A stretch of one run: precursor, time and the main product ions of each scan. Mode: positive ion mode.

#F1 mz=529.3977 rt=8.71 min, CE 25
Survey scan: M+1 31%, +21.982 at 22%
143.9234 = 2
184.0730 = 100
242.9222 = 2
335.1086 = 2
398.7230 = 2
529.3983 = 40

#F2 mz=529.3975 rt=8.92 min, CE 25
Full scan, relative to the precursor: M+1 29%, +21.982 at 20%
103.0371 = 15
184.0728 = 100
213.7826 = 13
219.0897 = 14
248.1354 = 15
361.7123 = 13
364.0181 = 19
506.5190 = 14
529.4030 = 40

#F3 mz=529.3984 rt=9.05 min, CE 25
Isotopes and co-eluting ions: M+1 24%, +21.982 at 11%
104.1066 = 33
145.8631 = 3
184.0730 = 65
281.1036 = 3
343.9811 = 3
346.3234 = 3
511.3875 = 6
518.0540 = 4
529.3980 = 100

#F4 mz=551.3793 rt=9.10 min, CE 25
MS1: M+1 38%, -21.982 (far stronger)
104.1066 = 40
146.9824 = 9
166.8423 = 5
347.0948 = 6
416.0653 = 6
443.3253 = 5
448.3632 = 6
492.3063 = 61
543.6573 = 5
551.3806 = 100

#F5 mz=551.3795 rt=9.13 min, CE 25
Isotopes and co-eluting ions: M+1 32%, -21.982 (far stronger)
104.1066 = 40
118.0572 = 3
146.9822 = 5
151.9877 = 3
271.2795 = 3
371.4373 = 3
386.9076 = 3
444.9905 = 3
492.3073 = 67
551.3802 = 100

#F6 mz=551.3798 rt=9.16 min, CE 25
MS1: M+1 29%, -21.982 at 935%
103.8867 = 3
104.1067 = 38
146.9816 = 6
154.1023 = 2
179.2237 = 3
199.1287 = 2
293.7960 = 3
394.4081 = 2
445.8984 = 2
491.2951 = 4
492.3068 = 68
493.3090 = 4
514.1626 = 2
551.3804 = 100

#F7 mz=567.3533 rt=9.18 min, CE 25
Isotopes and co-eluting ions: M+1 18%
104.1065 = 33
115.9046 = 15
124.1493 = 19
255.1665 = 13
313.7600 = 14
322.3596 = 14
417.9548 = 17
421.8980 = 15
447.3767 = 14
452.7522 = 16
508.2762 = 25
526.9124 = 17
567.3553 = 100

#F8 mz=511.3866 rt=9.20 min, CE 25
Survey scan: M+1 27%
124.9995 = 1
163.0150 = 3
181.0266 = 1
184.0740 = 1
294.7942 = 1
295.2821 = 1
345.4149 = 1
416.2674 = 1
452.3153 = 5
453.3180 = 1
511.3885 = 100

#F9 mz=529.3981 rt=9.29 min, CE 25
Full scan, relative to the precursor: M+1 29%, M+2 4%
104.1066 = 29
184.0730 = 54
511.3879 = 8
529.3984 = 100

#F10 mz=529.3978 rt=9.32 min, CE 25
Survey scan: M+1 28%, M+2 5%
104.1066 = 33
184.0729 = 55
318.9448 = 1
328.8510 = 1
346.3382 = 2
511.3868 = 8
529.3983 = 100

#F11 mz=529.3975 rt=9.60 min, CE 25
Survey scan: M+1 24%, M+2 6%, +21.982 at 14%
104.1062 = 21
110.9713 = 6
113.1164 = 6
118.1066 = 5
165.0670 = 5
179.7896 = 5
184.0727 = 59
239.9897 = 6
301.0014 = 5
529.3976 = 100

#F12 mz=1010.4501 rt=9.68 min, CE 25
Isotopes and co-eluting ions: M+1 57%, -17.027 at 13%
125.9663 = 78
172.2176 = 84
185.8045 = 100
242.7225 = 80
246.1832 = 92
270.1973 = 89
296.0056 = 80
349.1821 = 79
356.7006 = 79
392.7487 = 100
401.7341 = 85
406.3963 = 83
421.1764 = 78
522.9369 = 95
723.2250 = 81
723.3046 = 78

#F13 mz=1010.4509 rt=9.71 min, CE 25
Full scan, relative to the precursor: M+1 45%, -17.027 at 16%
146.8194 = 83
173.7972 = 68
192.9275 = 72
236.8414 = 85
318.7062 = 72
331.1889 = 100
333.1934 = 78
365.2401 = 78
398.0992 = 69
481.3730 = 71
499.6568 = 74
519.5598 = 72
541.2694 = 80

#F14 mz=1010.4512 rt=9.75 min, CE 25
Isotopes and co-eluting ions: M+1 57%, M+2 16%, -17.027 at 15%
108.0077 = 93
129.8612 = 79
163.8275 = 91
169.0312 = 90
357.6849 = 95
443.9182 = 89
472.5216 = 93
541.4442 = 98
741.6423 = 100
890.7348 = 87
942.9221 = 88

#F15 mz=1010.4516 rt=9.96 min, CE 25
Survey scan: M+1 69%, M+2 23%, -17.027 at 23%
163.9099 = 58
186.8256 = 53
188.9531 = 51
196.0896 = 52
197.8190 = 54
249.1102 = 100
267.0401 = 54
274.7152 = 57
326.1175 = 63
331.1867 = 94
347.0757 = 59
390.0418 = 49
390.0717 = 52
417.7827 = 57
422.3958 = 59
423.2918 = 55
463.8590 = 53
496.7378 = 65
497.2024 = 65
670.8973 = 56
712.4557 = 62
914.8504 = 58

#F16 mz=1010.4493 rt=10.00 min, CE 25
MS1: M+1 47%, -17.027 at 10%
101.0958 = 100
101.8546 = 70
108.9819 = 64
116.1032 = 73
124.8364 = 93
137.0663 = 79
149.0218 = 88
164.8758 = 72
259.8751 = 76
302.0693 = 60
345.8083 = 65
473.9252 = 61
496.9956 = 70
544.9561 = 64
634.9576 = 92
773.9155 = 79
929.0656 = 67
988.1552 = 74
1005.6356 = 88

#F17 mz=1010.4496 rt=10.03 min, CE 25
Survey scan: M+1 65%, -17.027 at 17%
101.0958 = 63
149.0225 = 90
173.0180 = 53
174.0409 = 51
200.9674 = 54
262.7379 = 52
290.1110 = 59
331.1880 = 100
483.9151 = 53
526.6005 = 61
546.5741 = 50
770.6676 = 62

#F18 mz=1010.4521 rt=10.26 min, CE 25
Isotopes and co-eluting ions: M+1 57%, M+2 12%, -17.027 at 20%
149.0217 = 93
157.0753 = 57
227.9304 = 65
249.1114 = 78
272.1395 = 69
276.0320 = 79
284.9773 = 76
315.8569 = 61
326.9997 = 59
331.1886 = 100
654.0958 = 75
735.8490 = 62
987.8314 = 61

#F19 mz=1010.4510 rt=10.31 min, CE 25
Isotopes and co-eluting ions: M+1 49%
189.1237 = 56
196.1607 = 64
199.0539 = 58
257.0869 = 53
331.1865 = 100
359.8802 = 56
383.7491 = 58
665.1084 = 69
708.6034 = 58
842.9651 = 69
928.3092 = 86

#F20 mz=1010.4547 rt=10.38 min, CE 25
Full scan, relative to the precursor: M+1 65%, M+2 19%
101.9918 = 84
110.0294 = 79
200.0255 = 96
757.1804 = 94
835.1038 = 100
868.2287 = 92

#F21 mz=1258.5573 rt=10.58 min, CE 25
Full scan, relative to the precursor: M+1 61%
111.1456 = 56
125.9182 = 53
130.0692 = 54
169.9032 = 64
176.9654 = 54
303.1865 = 65
350.3145 = 60
578.1826 = 75
1106.6722 = 100

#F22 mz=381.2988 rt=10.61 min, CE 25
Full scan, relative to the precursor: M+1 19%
119.8701 = 10
144.1117 = 9
168.8146 = 10
213.1038 = 10
217.7766 = 11
335.4000 = 11
345.9259 = 11
381.3006 = 100

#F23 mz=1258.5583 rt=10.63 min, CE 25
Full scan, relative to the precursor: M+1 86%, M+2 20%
101.0957 = 97
115.9496 = 66
230.2679 = 48
231.1015 = 65
245.9483 = 51
290.2586 = 58
423.1464 = 50
623.8416 = 77
736.0612 = 55
917.7819 = 56
927.2857 = 64
1106.6670 = 75
1127.0784 = 60
1129.9064 = 100

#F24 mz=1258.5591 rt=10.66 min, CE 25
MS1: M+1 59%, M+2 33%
108.1363 = 61
141.1666 = 55
149.0222 = 100
154.8587 = 71
193.8224 = 52
212.9512 = 61
215.0639 = 52
288.7372 = 55
322.6999 = 58
322.7240 = 50
331.1896 = 86
402.7213 = 63
982.6293 = 57
1129.8833 = 87

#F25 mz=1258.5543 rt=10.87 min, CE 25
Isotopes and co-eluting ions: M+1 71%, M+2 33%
101.0963 = 62
149.0228 = 99
167.1030 = 49
236.1610 = 51
269.0252 = 54
275.2052 = 59
323.7536 = 47
331.1894 = 100
333.4028 = 45
350.2142 = 45
489.1434 = 50
490.8267 = 49
497.2136 = 88
503.3248 = 65
503.3923 = 47
524.5076 = 53
526.8145 = 54
661.5111 = 47
846.6096 = 47
926.1728 = 48
954.4183 = 54
1229.0480 = 53

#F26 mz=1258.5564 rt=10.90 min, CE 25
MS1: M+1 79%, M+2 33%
101.0959 = 55
120.8447 = 50
128.8627 = 39
149.0231 = 100
228.1675 = 43
231.1022 = 55
346.3829 = 41
399.6655 = 38
458.4401 = 47
497.2180 = 84
598.8048 = 46
734.5363 = 49
813.7967 = 42
939.3317 = 37
948.7104 = 37
967.1232 = 47
1129.9087 = 80
1132.3816 = 48
1181.0557 = 51

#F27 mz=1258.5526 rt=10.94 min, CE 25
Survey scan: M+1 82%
212.2086 = 54
214.7638 = 48
331.1914 = 100
348.3299 = 52
386.7168 = 59
486.7198 = 60
903.9021 = 60
940.6792 = 67
1129.8755 = 92
1239.5046 = 54

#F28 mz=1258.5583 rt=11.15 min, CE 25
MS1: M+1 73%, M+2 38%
213.7685 = 58
235.1904 = 70
259.2423 = 60
280.9616 = 56
288.8274 = 51
298.2452 = 51
299.0749 = 59
322.3418 = 59
336.1324 = 54
345.3625 = 56
389.4766 = 56
491.4609 = 68
518.0281 = 61
592.4099 = 57
677.0304 = 60
761.4872 = 56
869.5986 = 69
958.4619 = 57
1080.4303 = 52
1129.9043 = 100
1134.1279 = 60
1169.9807 = 60

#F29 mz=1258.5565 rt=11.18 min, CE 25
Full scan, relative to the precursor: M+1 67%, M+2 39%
106.9018 = 43
163.1643 = 46
230.0107 = 50
239.2018 = 45
451.2237 = 49
527.9637 = 51
805.7126 = 56
820.4122 = 57
1081.8169 = 51
1118.1514 = 54
1129.8792 = 100

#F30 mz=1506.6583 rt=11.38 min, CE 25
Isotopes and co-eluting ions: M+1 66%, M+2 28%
131.3954 = 55
148.4288 = 59
150.8697 = 60
155.6488 = 61
162.7926 = 67
169.3643 = 68
206.6489 = 68
220.3396 = 57
262.7868 = 67
264.8199 = 59
269.0439 = 57
270.6205 = 64
346.1117 = 81
354.5401 = 68
570.7524 = 70
723.4348 = 64
916.5601 = 64
1109.3402 = 57
1129.8877 = 100
1238.5276 = 82
1356.4518 = 55
1356.5918 = 54

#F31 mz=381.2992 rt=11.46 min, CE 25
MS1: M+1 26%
108.0095 = 7
185.0310 = 8
243.1285 = 8
260.7192 = 8
261.7074 = 7
290.7221 = 8
341.2463 = 7
381.2993 = 100

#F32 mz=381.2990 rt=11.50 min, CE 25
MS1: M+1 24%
106.1297 = 5
169.1199 = 6
192.9974 = 6
236.7481 = 5
243.8328 = 6
267.1542 = 6
381.2998 = 100

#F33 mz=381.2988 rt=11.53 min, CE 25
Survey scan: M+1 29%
135.1163 = 7
161.8810 = 5
162.0410 = 6
298.8262 = 5
331.7454 = 6
354.7255 = 5
363.2700 = 5
381.2993 = 100

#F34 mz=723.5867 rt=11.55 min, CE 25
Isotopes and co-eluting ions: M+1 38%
109.0074 = 12
126.8892 = 12
132.9178 = 12
195.9941 = 12
286.2704 = 12
340.3206 = 19
367.9726 = 13
500.4013 = 13
574.7355 = 15
723.5862 = 100

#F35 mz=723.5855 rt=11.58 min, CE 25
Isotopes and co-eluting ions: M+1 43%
109.0352 = 14
111.0420 = 18
189.1491 = 15
196.7988 = 15
200.8486 = 14
262.1495 = 15
265.8799 = 14
267.2376 = 13
269.9393 = 15
294.6874 = 13
329.2084 = 13
391.2260 = 13
514.4109 = 16
553.9929 = 12
598.1230 = 14
723.5873 = 100

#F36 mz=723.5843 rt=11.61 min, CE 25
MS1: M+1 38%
103.9589 = 11
110.9967 = 13
136.9875 = 11
274.0348 = 11
276.1175 = 10
278.3340 = 11
340.2605 = 11
359.2578 = 14
723.5880 = 100

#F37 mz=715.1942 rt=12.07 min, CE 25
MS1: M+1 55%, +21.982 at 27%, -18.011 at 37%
121.0281 = 100
194.2018 = 16
195.1880 = 13
279.9498 = 15
288.7533 = 16
565.4778 = 17
697.1826 = 99
701.3365 = 16

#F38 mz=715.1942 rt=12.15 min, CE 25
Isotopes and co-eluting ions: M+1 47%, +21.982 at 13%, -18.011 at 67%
101.0606 = 17
121.0280 = 100
222.2455 = 19
227.2812 = 19
248.9342 = 18
281.0295 = 19
314.2453 = 21
347.6841 = 25
377.0638 = 20
386.8676 = 20
395.3289 = 18
480.4829 = 17
524.9562 = 20
546.6287 = 19
644.7681 = 16
648.2488 = 21
697.1808 = 99

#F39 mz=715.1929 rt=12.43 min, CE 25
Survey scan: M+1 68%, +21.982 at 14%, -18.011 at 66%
121.0283 = 83
312.1817 = 14
396.4039 = 12
590.3823 = 16
673.7520 = 13
677.9727 = 14
697.1838 = 100

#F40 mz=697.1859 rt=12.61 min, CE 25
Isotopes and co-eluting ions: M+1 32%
106.9466 = 17
121.0280 = 100
203.8311 = 16
253.2625 = 18
276.1172 = 17
279.1934 = 19
561.6100 = 18
611.6107 = 21
697.1829 = 70

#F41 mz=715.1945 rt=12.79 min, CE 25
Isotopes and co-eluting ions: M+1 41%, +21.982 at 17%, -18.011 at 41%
104.9044 = 11
108.9046 = 10
121.0278 = 90
172.1394 = 12
182.7939 = 13
286.2116 = 14
340.2285 = 15
350.8603 = 12
351.0591 = 12
465.2171 = 14
540.1811 = 12
560.5101 = 11
607.1824 = 14
697.1834 = 100

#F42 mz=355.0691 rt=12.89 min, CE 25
104.0017 = 11
110.0390 = 14
124.9597 = 12
173.1828 = 14
206.0045 = 13
285.0083 = 18
333.8172 = 12
355.0690 = 100

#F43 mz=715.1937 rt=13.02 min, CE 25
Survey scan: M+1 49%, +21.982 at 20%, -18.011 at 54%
121.0281 = 100
153.0123 = 15
169.8469 = 13
213.0554 = 17
232.8715 = 13
272.1122 = 14
284.9233 = 14
343.1312 = 17
442.7432 = 16
444.9384 = 15
482.9737 = 17
544.6683 = 17
546.2606 = 15
585.6877 = 15
697.1813 = 97
702.6023 = 14

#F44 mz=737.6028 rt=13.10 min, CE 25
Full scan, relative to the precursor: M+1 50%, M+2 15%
116.1067 = 34
125.9141 = 9
171.0831 = 10
181.1580 = 10
305.1442 = 9
330.6509 = 9
340.3268 = 10
400.1917 = 9
411.4241 = 8
513.1426 = 11
565.1060 = 10
737.6033 = 100

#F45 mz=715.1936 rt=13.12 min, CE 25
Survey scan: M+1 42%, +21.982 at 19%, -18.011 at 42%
121.0283 = 97
122.0835 = 13
187.9975 = 13
188.0095 = 11
202.2000 = 12
317.9590 = 15
324.9709 = 14
332.0031 = 12
372.1832 = 12
411.0686 = 12
479.0281 = 14
494.5320 = 12
531.6902 = 15
697.1836 = 100

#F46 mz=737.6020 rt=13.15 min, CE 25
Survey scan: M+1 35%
105.8627 = 7
106.0799 = 7
116.1067 = 29
123.1187 = 9
414.0179 = 8
423.4353 = 8
428.3773 = 8
567.8839 = 8
614.3293 = 7
678.4630 = 8
711.6265 = 7
732.4860 = 8
735.4919 = 9
737.6031 = 100

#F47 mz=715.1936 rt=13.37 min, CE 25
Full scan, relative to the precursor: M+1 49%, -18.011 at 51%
121.0279 = 96
140.9228 = 11
145.8401 = 11
147.9659 = 14
154.0293 = 15
179.0813 = 11
445.7492 = 16
472.5543 = 11
512.6511 = 14
596.7704 = 13
697.1858 = 100

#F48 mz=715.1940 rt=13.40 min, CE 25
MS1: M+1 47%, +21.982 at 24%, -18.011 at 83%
121.0281 = 76
213.9093 = 12
299.1543 = 12
339.0598 = 12
399.6795 = 12
407.1468 = 13
553.6075 = 12
564.9856 = 12
615.2412 = 14
697.1845 = 100

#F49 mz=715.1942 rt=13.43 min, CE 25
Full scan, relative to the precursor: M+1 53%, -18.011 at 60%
104.1330 = 9
108.0403 = 13
121.0281 = 61
148.0729 = 12
197.8206 = 10
230.1769 = 12
248.8812 = 12
304.0212 = 10
320.7110 = 12
367.6698 = 14
697.1849 = 100

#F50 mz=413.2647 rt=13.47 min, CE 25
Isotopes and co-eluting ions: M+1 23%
102.9828 = 8
109.0545 = 8
116.8438 = 9
132.9511 = 10
215.0128 = 9
285.9299 = 8
290.2495 = 8
344.6840 = 7
413.2652 = 100

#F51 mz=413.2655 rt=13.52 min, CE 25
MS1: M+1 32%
250.3088 = 10
264.8466 = 10
308.3055 = 10
359.4157 = 9
413.2655 = 100

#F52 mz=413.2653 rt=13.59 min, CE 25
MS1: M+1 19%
105.6870 = 11
112.2842 = 10
114.2167 = 11
145.2925 = 11
145.6617 = 12
147.9816 = 11
150.7213 = 12
158.7066 = 12
321.4912 = 11
413.2650 = 100

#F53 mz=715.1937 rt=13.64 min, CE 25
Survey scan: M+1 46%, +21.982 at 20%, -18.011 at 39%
121.0281 = 72
182.0374 = 12
275.2922 = 10
326.2475 = 10
355.9031 = 11
370.8771 = 12
391.9700 = 11
432.1019 = 12
458.7653 = 10
697.1819 = 100

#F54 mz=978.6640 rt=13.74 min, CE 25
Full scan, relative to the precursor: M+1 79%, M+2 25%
259.1689 = 100
305.1508 = 49
433.7728 = 46
472.9863 = 44
588.4557 = 52
637.6295 = 47
705.5335 = 44
739.0455 = 51
762.3276 = 45
821.6426 = 44

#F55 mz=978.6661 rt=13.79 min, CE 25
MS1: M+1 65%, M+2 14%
130.0135 = 95
209.1566 = 96
371.0374 = 89
435.5137 = 95
443.4689 = 89
504.1785 = 89
721.4991 = 100
735.0991 = 91
765.3396 = 100
801.5848 = 81

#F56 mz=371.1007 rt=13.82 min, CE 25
128.1581 = 32
180.1655 = 32
234.8123 = 33
285.0093 = 68
355.0704 = 94
371.1027 = 100

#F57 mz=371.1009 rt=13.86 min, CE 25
100.1289 = 45
120.0881 = 44
170.9676 = 44
233.2316 = 48
246.0447 = 45
278.2027 = 45
302.3233 = 45
303.0181 = 49
326.0838 = 41
355.0721 = 100
371.1053 = 81

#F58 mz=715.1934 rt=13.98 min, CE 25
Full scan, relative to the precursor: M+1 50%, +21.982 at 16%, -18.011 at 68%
121.0280 = 98
127.8414 = 12
227.1503 = 13
269.0118 = 12
589.6737 = 14
697.1844 = 100

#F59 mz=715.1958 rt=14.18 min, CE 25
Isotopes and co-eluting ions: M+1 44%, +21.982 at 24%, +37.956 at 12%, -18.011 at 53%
121.0281 = 80
143.9572 = 13
214.1821 = 12
245.2682 = 12
352.7780 = 12
392.8733 = 12
395.7929 = 11
411.0210 = 11
582.4436 = 11
695.2510 = 13
697.1829 = 100

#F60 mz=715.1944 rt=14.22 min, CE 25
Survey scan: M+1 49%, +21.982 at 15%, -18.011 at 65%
110.0303 = 14
116.8663 = 13
116.8723 = 11
121.0283 = 68
192.2481 = 14
194.0144 = 12
272.2710 = 12
317.1319 = 10
341.3636 = 12
345.8373 = 16
350.2383 = 15
385.0897 = 13
395.1636 = 14
463.6537 = 14
663.2917 = 12
697.1817 = 100

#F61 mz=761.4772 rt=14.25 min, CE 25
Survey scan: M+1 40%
176.8229 = 8
215.1309 = 7
250.9384 = 8
261.2374 = 9
399.0833 = 10
679.1064 = 9
761.4797 = 100

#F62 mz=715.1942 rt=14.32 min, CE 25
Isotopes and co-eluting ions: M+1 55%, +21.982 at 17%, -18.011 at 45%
121.0281 = 99
142.0116 = 13
167.8792 = 13
228.9917 = 13
243.2504 = 13
260.2168 = 13
285.8761 = 14
390.7589 = 13
670.2066 = 15
672.5098 = 14
697.1829 = 100

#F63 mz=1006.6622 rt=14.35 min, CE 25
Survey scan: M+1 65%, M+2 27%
117.0116 = 57
299.1022 = 68
340.0952 = 57
556.2283 = 64
709.3181 = 100
745.5095 = 63
808.0590 = 57

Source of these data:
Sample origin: Hevea pauciflora
MS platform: Thermo LTQ XL
Material: latex
Method: positive mode, reversed phase C18
Run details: sample source: Latex; species: H. pauciflora; chromatography: Reversed phase; CERI L-column3 C18 Metal-Free column (100 x 2mm, 2µm)
Dataset: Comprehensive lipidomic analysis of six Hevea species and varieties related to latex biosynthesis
